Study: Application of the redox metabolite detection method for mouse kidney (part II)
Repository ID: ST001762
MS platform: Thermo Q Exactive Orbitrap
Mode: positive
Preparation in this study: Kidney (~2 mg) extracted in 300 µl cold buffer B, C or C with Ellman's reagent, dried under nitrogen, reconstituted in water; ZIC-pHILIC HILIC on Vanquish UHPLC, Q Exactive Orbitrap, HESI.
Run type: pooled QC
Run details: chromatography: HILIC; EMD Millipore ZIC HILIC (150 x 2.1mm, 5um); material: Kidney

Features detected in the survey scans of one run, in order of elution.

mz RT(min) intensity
835.362 14.29 6.4e4
933.756 14.29 5.0e4
114.066 14.34 3.4e4
933.404 14.37 9.5e4
282.932 14.39 4.0e4
705.472 14.39 3.8e4
109.101 14.39 3.7e4
769.150 14.42 4.7e4
258.110 14.44 1.8e5
162.112 14.44 1.2e5
991.554 14.44 1.0e5
836.361 14.47 5.3e4
240.884 14.47 4.1e4
147.080 14.47 3.4e4
933.522 14.52 1.1e5
138.074 14.52 3.5e4
330.336 14.54 3.8e4
324.828 14.54 3.5e4
416.373 14.59 4.6e4
188.129 14.59 3.6e4
137.984 14.59 3.6e4
137.071 14.62 4.1e5
255.097 14.62 2.7e5
991.679 14.62 9.4e4
881.715 14.62 4.3e4
100.024 14.62 4.0e4
338.341 14.62 3.7e4
258.857 14.62 3.4e4
162.907 14.64 1.3e5
224.881 14.64 6.4e4
237.909 14.64 4.8e4
256.263 14.64 3.5e4
175.125 14.67 7.3e4
218.864 14.67 6.6e4
117.959 14.67 4.1e4
332.999 14.67 3.7e4
184.889 14.69 1.4e5
177.123 14.72 7.6e4
130.097 14.72 6.3e4
175.109 14.72 5.3e4
184.920 14.72 3.7e4
176.116 14.74 2.9e5
175.112 14.74 1.7e5
197.101 14.74 1.3e5
158.092 14.74 9.2e4
70.065 14.77 5.8e4
219.083 14.79 5.6e4
294.206 14.79 4.5e4
184.124 14.82 6.7e4
881.438 14.82 4.4e4
396.916 14.82 4.2e4
209.165 14.82 3.5e4
175.130 14.87 4.2e4
238.898 14.87 3.4e4
175.127 14.89 1.0e5
257.932 14.89 4.0e4
175.113 14.92 8.6e4
258.110 14.94 3.6e5
162.112 14.94 1.7e5
103.955 14.94 4.1e4
348.070 14.94 3.6e4
230.139 14.94 3.5e4
304.899 15.02 3.9e4
102.091 15.04 4.5e4
881.659 15.07 1.1e5
230.175 15.14 4.6e4
234.185 15.19 5.1e4
259.916 15.27 3.7e4
132.077 15.29 9.8e4
98.984 15.29 3.5e4
278.268 15.32 3.7e4
284.149 15.34 3.6e4
189.135 15.37 5.8e4
374.063 15.37 5.1e4
180.939 15.57 3.4e4
156.138 15.64 3.8e4
212.164 15.67 5.7e4
140.959 15.67 5.4e4
265.179 15.67 4.7e4
268.104 15.67 4.2e4
138.091 15.67 3.8e4
169.086 15.67 3.8e4
200.128 15.67 3.6e4
192.138 15.69 4.5e4
281.921 15.72 3.9e4
229.235 15.79 3.4e4
127.061 15.82 3.9e4
448.363 15.89 3.8e4
202.068 15.97 6.0e4
258.110 16.09 1.6e5
162.112 16.09 9.6e4
340.248 16.09 5.6e4
118.068 16.17 3.4e4
457.158 16.19 4.1e4
156.990 16.27 3.6e4
332.161 16.29 3.7e4
187.133 16.36 3.4e4
261.242 16.41 5.1e4
168.123 16.86 3.8e4
139.050 16.91 6.4e4
162.112 16.96 9.3e4
258.110 16.99 1.9e5
120.102 17.04 1.2e5
257.967 17.06 1.4e5
275.978 17.06 4.0e4
370.982 17.14 4.7e4
285.200 17.16 3.7e4
277.957 17.29 5.8e4
453.902 17.39 5.9e4
379.900 17.39 3.5e4
452.881 17.49 9.1e4
139.050 17.49 6.1e4
352.937 17.51 4.6e4
258.110 17.59 1.9e5
162.112 17.59 5.0e4
390.867 17.59 4.1e4
413.884 17.59 3.6e4
259.916 17.61 4.6e4
183.138 17.64 4.2e4
204.123 17.64 3.5e4
373.945 17.69 6.0e4
332.999 17.69 3.5e4
250.994 17.71 8.1e4
178.122 17.71 4.7e4
181.939 17.76 1.1e5
195.088 17.76 3.4e4
183.939 17.79 4.4e4
346.982 17.81 1.7e5
378.900 17.81 1.1e5
256.983 17.81 6.8e4
185.940 17.81 3.6e4
258.110 17.86 4.2e4
274.994 17.89 6.9e4
219.971 17.91 4.3e4
375.937 17.94 9.8e4
311.944 18.04 1.5e5
352.921 18.04 1.1e5
155.990 18.04 1.1e5
251.978 18.04 8.3e4
258.110 18.09 1.6e5
460.822 18.11 3.7e4
174.001 18.19 2.4e5
376.900 18.19 4.4e4
174.985 18.19 3.5e4
98.096 18.19 3.4e4
351.937 18.21 2.7e5
234.967 18.21 4.1e4
233.967 18.29 3.1e5
269.004 18.29 4.4e4
179.990 18.31 5.1e4
375.925 18.39 4.3e4
121.065 18.39 3.4e4
194.154 18.44 4.0e4
274.959 18.46 4.0e4
258.110 18.49 9.0e4
219.983 18.51 5.4e4
412.850 18.51 5.2e4
538.839 18.51 3.5e4
234.180 18.54 5.7e4
197.017 18.59 1.2e5
122.006 18.59 5.3e4
198.001 18.61 1.8e5
300.923 18.61 7.4e4
297.960 18.66 1.1e5
165.087 18.66 9.6e4
174.947 18.69 3.7e4
273.960 18.79 2.8e5
274.944 18.79 2.4e5
374.903 18.81 3.2e5
334.873 18.81 7.8e4
440.875 18.81 5.4e4
183.149 18.81 4.9e4
312.891 18.81 4.1e4
418.893 18.84 1.1e5
434.832 18.84 3.6e4
296.926 18.91 3.2e5
400.883 18.91 6.2e4
256.933 18.91 3.9e4
136.950 18.94 1.6e5
438.841 18.96 8.3e4
378.875 18.99 9.2e4
195.983 19.06 6.4e4
340.915 19.11 1.1e5
266.914 19.11 3.7e4
338.894 19.11 3.4e4
196.967 19.14 1.4e5
400.857 19.14 6.6e4
300.897 19.14 4.7e4
162.112 19.14 4.4e4
462.857 19.16 4.6e4
139.050 19.16 4.2e4
416.821 19.16 4.0e4
297.925 19.16 4.0e4
178.956 19.16 3.9e4
422.864 19.19 1.3e5
280.911 19.19 4.0e4
284.867 19.19 3.6e4
322.905 19.21 4.6e4
322.879 19.21 4.2e4
298.922 19.21 3.4e4
